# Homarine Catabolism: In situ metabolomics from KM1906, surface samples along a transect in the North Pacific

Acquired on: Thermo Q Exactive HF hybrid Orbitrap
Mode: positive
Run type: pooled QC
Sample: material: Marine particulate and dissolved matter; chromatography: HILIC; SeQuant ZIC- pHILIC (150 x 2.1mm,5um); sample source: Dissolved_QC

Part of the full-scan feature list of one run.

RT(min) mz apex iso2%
17.18 399.891 7.3e4 -
17.18 456.883 2.5e4 -
17.18 63.064 1.7e4 -
17.20 75.094 2.4e4 -
17.20 159.149 2.0e4 -
17.20 117.139 1.8e4 -
17.21 324.217 2.1e4 -
17.21 340.349 1.9e4 -
17.21 423.870 1.9e4 -
17.23 105.045 3.5e4 -
17.23 296.918 2.1e4 -
17.23 317.943 1.8e4 -
17.26 296.927 1.8e4 -
17.26 304.248 1.7e4 -
17.26 189.114 1.7e4 -
17.27 164.930 4.9e4 -
17.27 469.115 2.1e4 -
17.27 443.899 1.8e4 -
17.27 112.095 1.8e4 -
17.27 174.131 1.7e4 -
17.29 193.095 1.7e4 -
17.31 211.097 2.1e4 -
17.31 419.047 1.8e4 -
17.31 359.988 1.8e4 -
17.31 128.082 1.8e4 -
17.32 311.945 2.4e4 -
17.32 100.025 2.3e4 -
17.32 230.175 2.0e4 -
17.32 226.937 1.9e4 -
17.32 233.123 1.7e4 -
17.34 124.041 2.8e4 -
17.35 422.870 5.9e4 -
17.37 257.968 1.8e4 -
17.38 342.107 1.9e4 -
17.40 183.102 1.9e4 -
17.40 89.060 1.7e4 -
17.46 85.052 5.5e4 -
17.46 374.904 5.3e4 -
17.46 213.078 2.8e4 -
17.46 213.278 2.6e4 -
